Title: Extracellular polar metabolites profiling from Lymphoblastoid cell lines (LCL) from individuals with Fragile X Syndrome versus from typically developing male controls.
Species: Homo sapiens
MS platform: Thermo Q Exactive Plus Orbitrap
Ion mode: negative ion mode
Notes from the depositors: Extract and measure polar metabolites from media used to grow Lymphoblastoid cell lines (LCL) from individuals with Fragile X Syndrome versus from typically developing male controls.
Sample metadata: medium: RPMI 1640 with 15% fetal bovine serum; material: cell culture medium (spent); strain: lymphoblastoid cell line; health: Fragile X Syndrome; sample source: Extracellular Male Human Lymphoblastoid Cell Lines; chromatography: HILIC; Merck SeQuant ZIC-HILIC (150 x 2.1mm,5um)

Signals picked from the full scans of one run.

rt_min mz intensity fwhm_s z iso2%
0.21 109.039 2.1e6 13 - -
0.28 105.045 7.9e5 10 - -
0.60 106.040 1.1e7 19 - -
0.62 107.035 5.0e6 31 - -
0.62 109.039 2.0e6 19 - -
0.62 105.045 8.7e5 16 - -
0.67 93.033 7.9e5 32 - -
0.75 106.040 1.4e7 25 - -
0.75 109.039 2.9e6 12 - -
0.75 134.035 1.1e6 23 - -
0.75 105.045 9.1e5 6 - -
0.75 123.055 8.2e5 42 - -
0.77 92.024 1.2e6 196 - -
0.92 109.039 2.6e6 47 - -
0.92 105.045 8.2e5 9 - -
1.06 106.040 1.3e7 6 - -
1.06 134.035 1.1e6 35 - -
1.06 147.067 6.7e5 35 - -
1.09 120.056 1.2e6 107 1 -
1.09 105.045 9.3e5 7 - -
1.18 106.040 1.0e7 7 - -
1.21 93.033 7.4e5 32 - -
1.21 123.055 6.0e5 7 - -
1.28 145.051 2.6e6 51 - -
1.28 105.045 9.7e5 19 - -
1.28 123.055 7.5e5 18 - -
1.48 93.033 7.2e5 47 - -
1.50 83.024 3.0e6 16 - -
1.50 107.043 6.7e5 55 - -
1.57 82.028 8.9e5 32 - -
1.60 105.045 6.9e5 9 - -
1.72 106.040 1.1e7 9 - -
1.72 109.039 2.0e6 17 - -
1.72 134.035 9.2e5 20 - -
1.74 105.045 8.5e5 7 - -
1.85 273.127 4.0e6 9 2 -
1.89 473.283 6.7e5 9 1 -
1.89 259.112 5.7e5 8 2 -
1.91 339.200 9.2e5 10 1 5
1.92 325.184 2.7e6 10 1 5
1.92 265.148 1.0e6 8 1 -
1.94 311.169 2.6e6 9 1 4
1.94 297.153 9.7e5 9 1 -
1.94 327.233 8.5e5 7 1 -
1.96 283.264 1.1e7 10 1 2
1.96 303.233 8.9e5 7 1 3
1.97 281.249 4.6e6 9 1 1
1.99 255.233 1.9e7 9 1 1
1.99 253.217 9.4e5 9 1 13
1.99 279.233 6.5e5 8 1 -
1.99 248.080 1.7e6 9 2 -
2.01 227.201 1.3e6 9 1 -
2.03 109.039 2.4e6 61 - -
2.03 82.028 1.1e6 10 - -
2.03 134.035 1.0e6 43 1 -
2.03 123.055 8.7e5 216 - -
2.03 236.096 7.0e5 6 1 5
2.06 83.024 3.1e6 39 - -
2.06 199.170 1.4e6 9 1 -
2.08 353.049 5.2e5 8 1 3
2.13 230.997 1.3e6 7 1 4
2.13 171.138 9.7e5 10 - -
2.18 157.122 3.5e6 9 1 -
2.18 82.028 8.3e5 9 - -
2.20 498.290 1.1e6 7 1 4
2.20 120.056 1.1e6 20 - -
2.20 165.040 5.6e5 9 - -
2.23 192.048 2.3e7 9 1 4
2.23 333.092 1.2e7 6 1 4
2.23 289.102 4.7e6 6 1 4
2.23 433.017 9.0e5 6 1 4
2.23 584.358 8.0e5 9 1 6
2.23 667.191 1.5e6 6 1 11
2.25 409.236 5.0e5 11 - -
2.26 641.211 6.5e5 10 1 10
2.28 143.107 2.2e6 9 1 -
2.28 556.326 1.1e6 9 1 5
2.30 187.006 3.8e6 7 1 5
2.32 307.112 1.3e7 7 1 5
2.32 229.134 1.4e6 7 1 -
2.32 370.108 5.4e5 7 1 4
2.38 448.307 1.2e6 7 1 5
2.39 118.040 1.2e6 70 - -
2.39 129.091 8.2e5 9 1 -
2.42 105.045 9.4e5 74 - -
2.44 182.045 2.8e6 7 1 -
2.45 285.126 6.1e5 5 1 -
2.47 129.055 1.1e7 6 1 -
2.47 115.075 1.0e6 7 - -
2.47 526.166 9.5e6 4 1 4
2.47 262.579 2.4e6 4 2 -
2.47 289.120 1.4e6 4 1 -
2.47 245.129 8.4e5 4 1 -
2.47 372.157 7.0e5 5 1 -
2.47 626.091 5.4e5 4 1 12
2.49 202.108 9.3e5 6 - -
2.49 213.963 8.7e5 10 1 10
2.49 452.096 4.6e5 6 1 9
2.54 93.033 7.5e5 48 - -
2.56 106.040 9.9e6 15 - -
2.56 145.051 2.2e6 49 - -
2.56 91.029 1.6e6 96 - -
2.56 172.991 1.2e6 12 1 5
2.56 150.066 7.2e5 123 - -
2.71 192.066 2.9e6 36 - -
2.71 83.024 2.5e6 62 - -
2.71 82.028 8.6e5 65 - -
2.71 80.964 6.4e5 215 - -
2.73 146.965 6.9e5 39 - -
2.78 106.040 1.1e7 6 - -
2.88 188.986 7.4e5 10 1 -
2.90 106.040 1.2e7 6 1 -
2.90 120.056 1.2e6 94 - -
2.90 134.035 1.0e6 26 - -
2.90 147.067 7.0e5 193 - -
3.03 106.040 8.7e6 13 - -
3.07 93.033 7.0e5 48 - -
3.15 134.035 7.2e5 9 - -
3.17 178.050 4.0e6 25 1 -
3.22 176.020 7.1e5 15 2 -
3.27 353.049 1.1e7 15 1 4
3.32 94.979 1.1e6 185 - -
3.34 121.040 8.0e5 17 1 -
3.54 183.066 7.1e5 16 1 -
3.61 106.040 1.0e7 25 - -
3.61 82.028 8.8e5 29 - -
3.61 81.044 6.1e5 131 - -
3.66 83.024 2.2e6 32 - -
3.85 168.066 1.6e6 14 1 -
3.92 83.024 2.3e6 30 - -
3.92 91.029 1.6e6 46 - -
3.92 134.035 9.8e5 46 - -
3.92 90.008 8.9e5 28 - -
3.92 82.028 8.6e5 10 1 -
3.92 204.066 7.2e5 17 - -
3.99 105.045 1.1e6 73 - -
4.09 111.019 1.8e6 14 1 4
4.14 134.035 9.7e5 22 - -
4.14 82.028 8.2e5 22 - -
4.14 93.033 7.1e5 38 - -
4.16 87.007 3.8e6 7 - -
4.19 116.927 2.0e6 154 - -
4.21 103.039 6.9e5 19 - -
4.24 87.007 6.5e6 4 - -
4.26 178.050 4.7e6 17 1 -
4.26 289.102 7.0e5 26 - -
4.31 87.007 6.6e6 12 1 -
4.36 106.040 1.0e7 7 1 -
4.36 83.024 2.3e6 13 - -
4.38 107.035 6.4e6 229 - -
4.38 120.055 1.3e6 46 1 5
4.38 82.028 8.5e5 9 - -
4.38 220.101 5.0e5 23 - -
4.40 118.040 1.1e6 32 1 -
4.40 172.062 5.0e5 30 - -
4.45 93.033 6.7e5 10 - -
4.50 82.028 7.1e5 9 - -
4.52 218.103 9.5e6 23 1 -
4.52 318.029 5.9e5 26 1 -
4.52 117.033 5.0e5 32 - -
4.55 228.126 5.2e6 27 - -
4.55 451.028 1.3e6 27 1 -
4.55 389.027 6.4e5 26 - -
4.57 112.050 5.9e5 6 - -
4.57 82.953 5.2e5 14 - -
4.64 307.112 2.4e7 27 1 4
4.64 229.134 3.9e6 27 1 1
4.64 83.024 3.7e6 7 - -
4.64 109.039 3.1e6 97 - -
4.64 82.040 9.8e5 6 - -
4.64 150.066 8.6e5 6 1 -
4.64 81.044 8.5e5 26 - -
4.64 107.024 7.2e5 7 - -
4.64 108.019 6.3e5 6 - -
4.67 196.072 7.4e5 23 - -
4.67 273.125 6.9e5 27 1 -
4.67 685.201 8.1e5 45 1 -
4.74 166.017 3.1e6 17 - -
4.76 112.050 3.5e6 14 - -
4.76 145.051 2.4e6 26 1 4
4.76 181.050 2.2e6 17 1 -
4.76 83.024 2.0e6 10 - -
4.76 91.029 1.5e6 14 - -
4.76 120.056 1.0e6 26 1 -
4.76 134.035 1.0e6 26 - -
4.76 105.045 9.4e5 20 1 -
4.76 136.051 8.5e5 26 1 -
4.76 93.033 7.0e5 11 - -
4.88 144.066 5.9e5 21 - -
4.90 106.040 1.0e7 14 - -
4.90 89.023 4.3e6 4 - -
4.90 83.024 2.0e6 6 - -
4.90 216.088 5.9e5 23 1 -
4.93 76.969 6.2e5 16 - -
4.95 164.071 7.2e6 14 1 -
4.95 142.050 4.8e5 14 - -
4.98 194.905 1.4e6 21 - -
5.00 83.024 2.2e6 7 - -
5.02 89.023 1.3e8 6 - -
5.02 116.927 3.0e6 21 - -
